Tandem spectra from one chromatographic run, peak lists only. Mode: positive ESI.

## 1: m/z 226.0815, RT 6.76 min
117.0682 : 26; 128.0616 : 36; 129.0672 : 27; 135.0104 : 26; 152.0695 : 24; 175.0410 : 100; 177.0206 : 25; 184.9702 : 40; 185.9705 : 23; 187.0380 : 59; 201.0551 : 24; 203.0653 : 69; 212.0738 : 89; 213.0591 : 43; 214.0604 : 38; 215.0833 : 33; 221.0737 : 24; 224.0795 : 41

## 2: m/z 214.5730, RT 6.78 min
116.0563 : 12; 127.0843 : 15; 159.0429 : 13; 164.8192 : 13; 170.0439 : 15; 172.0040 : 16; 172.0987 : 13; 181.0987 : 25; 182.0428 : 16; 183.7916 : 13; 184.0351 : 15; 190.1038 : 14; 193.0572 : 17; 194.0833 : 13; 199.0723 : 15; 203.0648 : 44; 212.0697 : 100; 213.0565 : 18

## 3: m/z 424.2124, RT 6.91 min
153.0213 : 5; 197.9190 : 3; 242.0471 : 3; 264.1226 : 3; 270.0340 : 3; 275.0831 : 3; 285.0615 : 39; 286.0668 : 12; 300.0443 : 4; 300.0860 : 100; 301.0873 : 23; 302.0926 : 3; 339.8810 : 3; 356.1498 : 63; 357.1548 : 7; 358.1674 : 3; 390.0570 : 3; 424.2151 : 15

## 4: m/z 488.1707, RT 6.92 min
175.0404 : 6; 189.0537 : 13; 201.0410 : 6; 229.0348 : 3; 231.0581 : 3; 241.0887 : 5; 244.0602 : 46; 245.0623 : 3; 265.0798 : 6; 272.0553 : 85; 273.0621 : 17; 274.0663 : 5; 349.0749 : 3; 458.1672 : 4; 470.1634 : 7; 471.1789 : 22; 472.1742 : 4; 488.1702 : 100

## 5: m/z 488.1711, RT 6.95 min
189.0555 : 37; 190.0613 : 9; 200.1055 : 7; 201.0427 : 7; 202.1160 : 6; 203.0704 : 8; 213.0595 : 7; 216.0668 : 7; 229.0365 : 6; 244.0610 : 60; 251.0686 : 10; 265.0831 : 18; 272.0551 : 100; 273.0597 : 20; 297.1628 : 7; 471.1820 : 58; 472.1852 : 9; 488.1697 : 88

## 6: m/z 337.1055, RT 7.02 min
195.1063 : 8; 202.0268 : 6; 208.0788 : 6; 264.0646 : 6; 277.9250 : 7; 283.0469 : 6; 286.1301 : 6; 287.1588 : 7; 296.9162 : 9; 308.0938 : 6; 308.9126 : 9; 310.9051 : 7; 316.1099 : 6; 325.0466 : 7; 334.0170 : 8; 335.1292 : 62; 335.1909 : 16; 337.1034 : 100

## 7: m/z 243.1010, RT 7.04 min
99.0846 : 8; 131.0513 : 38; 144.0486 : 8; 157.0332 : 8; 167.0288 : 12; 171.0999 : 9; 173.0504 : 15; 176.1191 : 8; 187.0300 : 8; 187.0733 : 9; 188.0810 : 9; 189.0587 : 59; 216.1444 : 11; 230.0080 : 9; 231.2634 : 12; 233.9299 : 9; 241.0554 : 13; 243.1045 : 100

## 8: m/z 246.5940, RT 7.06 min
121.0692 : 49; 148.8955 : 53; 149.0627 : 49; 155.0882 : 53; 176.0308 : 51; 177.0526 : 75; 181.0255 : 56; 183.1020 : 73; 189.0524 : 100; 189.1087 : 56; 196.0888 : 56; 206.0262 : 49; 206.0682 : 61; 221.0799 : 73; 229.0644 : 51; 229.0858 : 71; 244.0889 : 58; 245.0733 : 64

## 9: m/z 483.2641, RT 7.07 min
130.0647 : 2; 132.0447 : 3; 158.0596 : 8; 181.0893 : 10; 182.0951 : 7; 184.0761 : 3; 196.1138 : 11; 200.1073 : 100; 201.1107 : 12; 244.0675 : 2; 265.0840 : 3; 266.1539 : 5; 273.1022 : 4; 284.1606 : 3; 285.0496 : 2; 395.2100 : 5; 481.2021 : 15; 483.2645 : 19

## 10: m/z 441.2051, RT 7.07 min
131.0493 : 13; 145.0660 : 20; 159.0804 : 11; 183.0796 : 11; 189.0541 : 59; 190.0535 : 7; 203.0693 : 30; 229.0877 : 24; 239.1409 : 10; 255.1035 : 15; 267.0955 : 7; 268.1022 : 9; 283.1345 : 9; 309.1498 : 36; 310.1546 : 12; 319.0993 : 38; 320.1005 : 10; 441.2048 : 100

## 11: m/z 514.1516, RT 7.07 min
95.0818 : 7; 189.0526 : 21; 190.0606 : 7; 196.1109 : 7; 215.0736 : 8; 229.0874 : 7; 243.0926 : 11; 244.0627 : 44; 244.1073 : 10; 255.1049 : 8; 270.1096 : 7; 272.0532 : 51; 273.0629 : 100; 306.1791 : 8; 447.8455 : 10; 471.1912 : 21; 511.3600 : 8; 514.1501 : 94

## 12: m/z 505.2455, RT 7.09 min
95.0836 : 3; 222.0864 : 8; 240.1047 : 4; 245.0538 : 3; 249.1122 : 4; 264.0799 : 6; 285.0818 : 5; 306.1463 : 22; 307.1477 : 5; 330.0652 : 3; 340.6909 : 3; 347.1662 : 4; 402.8195 : 3; 475.9940 : 3; 495.1548 : 4; 502.1063 : 3; 503.2761 : 5; 505.2466 : 100

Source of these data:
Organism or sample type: Citrus sinensis
Mass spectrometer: maXis 4G
Preparation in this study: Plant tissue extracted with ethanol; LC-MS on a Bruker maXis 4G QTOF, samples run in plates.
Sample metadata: genotype: rootstock: Sour Orange; material: Roots; hlb disease rating: 1; strain: Parson Brown; health: Survivor
Study: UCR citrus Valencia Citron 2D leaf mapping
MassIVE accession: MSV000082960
